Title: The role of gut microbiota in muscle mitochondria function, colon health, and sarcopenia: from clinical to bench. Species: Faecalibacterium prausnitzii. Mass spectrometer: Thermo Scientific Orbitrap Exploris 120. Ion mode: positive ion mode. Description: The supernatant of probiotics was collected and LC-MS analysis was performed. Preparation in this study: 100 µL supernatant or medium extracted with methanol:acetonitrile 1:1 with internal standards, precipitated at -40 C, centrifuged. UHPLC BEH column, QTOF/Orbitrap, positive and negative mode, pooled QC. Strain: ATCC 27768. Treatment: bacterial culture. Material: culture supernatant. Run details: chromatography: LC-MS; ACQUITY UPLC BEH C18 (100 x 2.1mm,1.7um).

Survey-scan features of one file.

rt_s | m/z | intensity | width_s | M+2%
186 | 652.3 | 3.0e6 | 4 | -
186 | 824.8 | 2.8e6 | 3 | 29
186 | 290.9 | 2.5e6 | 5 | -
186 | 666.8 | 2.3e6 | 4 | -
186 | 920.8 | 2.3e6 | 4 | -
186 | 336.9 | 2.2e6 | 4 | -
186 | 307.0 | 2.1e6 | 3 | -
186 | 750.2 | 1.9e6 | 3 | -
186 | 251.0 | 1.9e6 | 3 | -
186 | 372.8 | 1.9e6 | 5 | -
186 | 764.7 | 1.8e6 | 4 | -
186 | 922.8 | 1.8e6 | 4 | -
186 | 246.1 | 1.8e6 | 3 | -
186 | 470.8 | 1.7e6 | 5 | -
186 | 292.0 | 1.6e6 | 6 | -
186 | 284.1 | 1.5e6 | 3 | -
186 | 322.1 | 1.4e6 | 3 | -
186 | 166.9 | 1.3e6 | 5 | -
186 | 766.7 | 1.2e6 | 4 | 19
186 | 668.8 | 1.2e6 | 4 | -
186 | 568.8 | 1.2e6 | 5 | -
186 | 862.7 | 1.1e6 | 4 | -
186 | 349.0 | 1.1e6 | 2 | -
186 | 848.2 | 9.8e5 | 3 | -
186 | 238.9 | 8.0e5 | 4 | -
186 | 405.0 | 7.9e5 | 3 | -
186 | 864.7 | 7.8e5 | 4 | -
186 | 472.8 | 7.6e5 | 5 | -
186 | 1020.7 | 7.0e5 | 3 | -
186 | 962.7 | 6.3e5 | 3 | -
186 | 362.9 | 5.9e5 | 4 | -
186 | 960.7 | 5.9e5 | 4 | -
186 | 420.0 | 5.8e5 | 3 | -
186 | 570.8 | 5.3e5 | 4 | -
186 | 392.0 | 5.3e5 | 5 | -
186 | 393.1 | 3.9e5 | 4 | -
186 | 544.9 | 3.8e5 | 4 | -
186 | 226.0 | 3.6e5 | 4 | -
186 | 642.9 | 3.5e5 | 2 | -
186 | 210.0 | 3.4e5 | 5 | -
186 | 518.0 | 3.4e5 | 3 | -
186 | 414.9 | 3.1e5 | 4 | -
186 | 318.9 | 3.1e5 | 4 | -
186 | 871.4 | 3.0e5 | 5 | -
186 | 632.8 | 2.9e5 | 3 | -
186 | 512.9 | 2.8e5 | 4 | -
186 | 1060.7 | 2.7e5 | 4 | -
186 | 696.8 | 2.6e5 | 3 | -
186 | 112.9 | 2.5e5 | 4 | -
186 | 610.8 | 2.4e5 | 3 | -
186 | 303.2 | 2.2e5 | 6 | -
186 | 964.7 | 2.2e5 | 3 | -
186 | 779.8 | 3.5e6 | 3 | -
186 | 487.9 | 2.5e6 | 4 | 13
186 | 877.8 | 1.8e6 | 3 | -
186 | 914.4 | 1.5e6 | 5 | -
186 | 879.8 | 1.3e6 | 3 | -
186 | 834.9 | 8.7e5 | 3 | -
186 | 977.8 | 8.3e5 | 3 | -
186 | 1018.7 | 7.2e5 | 3 | -
186 | 924.7 | 5.2e5 | 3 | -
186 | 1073.8 | 4.2e5 | 3 | -
186 | 934.9 | 3.1e5 | 3 | -
186 | 1116.7 | 2.3e5 | 3 | -
187 | 736.9 | 2.5e6 | 4 | -
187 | 638.9 | 2.2e6 | 4 | -
187 | 781.8 | 2.1e6 | 3 | 27
187 | 838.4 | 2.0e6 | 8 | -
187 | 541.0 | 1.8e6 | 3 | -
187 | 443.0 | 1.6e6 | 3 | -
187 | 345.0 | 1.5e6 | 3 | -
187 | 738.9 | 1.4e6 | 3 | -
187 | 531.2 | 9.6e5 | 5 | -
187 | 543.0 | 7.8e5 | 5 | -
187 | 1012.3 | 7.6e5 | 4 | -
187 | 821.8 | 6.9e5 | 3 | -
187 | 569.1 | 6.8e5 | 4 | -
187 | 345.9 | 6.0e5 | 4 | -
187 | 723.8 | 5.3e5 | 3 | -
187 | 917.8 | 4.7e5 | 3 | -
187 | 881.8 | 3.9e5 | 3 | -
187 | 773.3 | 3.1e5 | 4 | -
187 | 1058.7 | 2.8e5 | 3 | -
188 | 178.9 | 2.4e6 | 5 | -
188 | 70.1 | 1.4e6 | 7 | -
188 | 292.9 | 6.7e5 | 5 | -
188 | 423.1 | 6.1e5 | 7 | -
188 | 427.9 | 4.6e5 | 3 | -
188 | 632.3 | 4.1e5 | 5 | -
188 | 224.0 | 2.8e5 | 5 | -
188 | 429.9 | 2.8e5 | 3 | -
188 | 141.0 | 2.4e5 | 5 | -
188 | 521.1 | 2.4e5 | 5 | -
188 | 218.9 | 2.3e5 | 5 | -
188 | 94.9 | 3.4e6 | 4 | -
188 | 234.0 | 1.6e6 | 3 | -
188 | 96.9 | 4.8e5 | 7 | -
188 | 332.0 | 4.5e5 | 2 | -
188 | 460.1 | 3.6e5 | 10 | -
189 | 232.1 | 2.3e6 | 3 | -
